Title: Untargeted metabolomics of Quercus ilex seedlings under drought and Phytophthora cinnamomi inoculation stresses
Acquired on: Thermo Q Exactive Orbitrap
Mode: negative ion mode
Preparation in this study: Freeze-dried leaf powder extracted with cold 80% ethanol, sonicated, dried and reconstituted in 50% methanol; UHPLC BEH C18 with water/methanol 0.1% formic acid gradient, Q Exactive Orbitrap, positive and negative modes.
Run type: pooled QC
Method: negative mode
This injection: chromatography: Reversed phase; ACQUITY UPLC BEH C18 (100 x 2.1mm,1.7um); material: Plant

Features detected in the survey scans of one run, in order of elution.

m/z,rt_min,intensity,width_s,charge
89.0243,0.02,1.1e6,1,-
78.9589,0.04,6.3e6,3,-
241.8919,0.04,6.8e6,24,1
207.9310,0.04,6.4e6,24,-
89.0243,0.04,1.0e6,2,-
142.9748,0.06,2.2e6,3,-
78.9589,0.08,5.9e6,3,-
144.9232,0.08,1.2e6,6,-
125.0242,0.11,1.8e6,3,-
232.9441,0.11,1.6e6,24,-
309.8791,0.11,1.6e6,24,-
96.9600,0.12,2.9e6,10,-
142.9749,0.12,2.4e6,7,-
248.9601,0.12,1.1e6,24,-
235.9259,0.12,8.5e6,24,-
89.0243,0.12,1.2e6,8,-
78.9589,0.13,5.7e6,2,-
221.9466,0.13,9.5e5,24,-
176.9358,0.14,4.5e6,21,-
78.9589,0.14,6.2e6,2,-
98.9737,0.15,8.0e5,8,-
78.9589,0.18,5.9e6,2,-
142.9749,0.18,2.3e6,5,-
91.0036,0.20,7.7e6,10,-
89.0243,0.20,1.1e6,4,-
78.9589,0.21,6.0e6,2,-
117.9285,0.21,1.9e6,4,-
100.9335,0.21,2.5e6,2,-
78.9589,0.25,6.1e6,5,-
142.9749,0.27,2.1e6,2,-
164.9568,0.28,1.0e7,4,-
117.9285,0.32,1.9e6,9,-
78.9589,0.33,5.4e6,2,-
78.9589,0.34,6.0e6,4,-
100.9335,0.34,2.7e6,7,-
142.9749,0.34,2.2e6,4,-
145.9306,0.37,1.6e6,19,-
142.9749,0.37,1.8e6,4,-
231.9313,0.39,1.9e6,3,-
190.9283,0.39,1.2e6,3,-
237.8973,0.39,1.1e6,3,-
262.9211,0.40,2.5e6,1,-
212.9385,0.40,1.6e6,2,-
232.9315,0.40,1.4e6,1,-
144.9233,0.40,1.4e6,16,-
184.9435,0.40,1.2e6,2,-
256.9550,0.40,9.5e5,2,-
164.9443,0.41,4.3e6,2,1
192.9392,0.41,2.0e6,2,-
278.9367,0.41,8.9e5,1,-
150.9468,0.41,8.0e5,2,-
230.9086,0.41,7.8e5,1,-
278.9245,0.41,6.9e6,2,1
392.9049,0.41,2.6e6,2,1
275.9057,0.41,2.5e6,2,1
322.9410,0.41,2.2e6,2,1
148.9495,0.41,2.1e6,2,-
389.8862,0.41,1.2e6,2,1
292.9580,0.41,1.2e6,3,-
324.9300,0.41,1.1e6,2,-
115.9205,0.41,1.0e6,3,-
294.9021,0.41,1.0e6,2,1
264.9632,0.41,9.9e5,3,-
408.9336,0.41,9.1e5,1,-
262.9299,0.42,3.2e6,3,1
102.9886,0.42,1.5e6,1,-
158.9701,0.42,8.4e5,3,-
506.8846,0.42,7.9e5,2,-
114.9884,0.43,7.2e6,2,1
332.9380,0.43,9.1e5,3,1
159.9818,0.43,4.6e6,3,-
132.9811,0.43,2.5e6,3,-
102.9886,0.43,2.0e6,2,1
728.8806,0.43,9.7e5,2,-
516.8965,0.44,8.4e6,2,1
502.9174,0.44,8.4e6,2,1
501.9207,0.44,8.1e6,3,-
472.9244,0.44,6.4e6,3,-
473.9255,0.44,3.8e6,3,-
474.9225,0.44,3.6e6,3,1
390.9333,0.44,2.7e6,3,1
588.9033,0.44,2.3e6,2,1
358.9440,0.44,2.1e6,3,-
587.9057,0.44,1.8e6,2,-
614.8994,0.44,1.7e6,2,-
730.8796,0.44,1.5e6,2,1
602.8816,0.44,1.5e6,2,-
488.9021,0.44,1.4e6,2,1
603.8829,0.44,1.2e6,2,-
746.8564,0.44,1.0e6,2,1
419.8888,0.44,9.8e5,3,-
630.8768,0.44,9.6e5,3,-
360.9417,0.44,9.1e5,2,-
406.9092,0.44,9.1e5,2,-
144.9991,0.44,8.9e5,3,-
558.9089,0.44,8.4e5,2,-
632.8757,0.44,8.3e5,2,1
745.8574,0.44,8.3e5,2,-
744.8568,0.44,8.2e5,2,-
433.8693,0.44,8.0e5,2,1
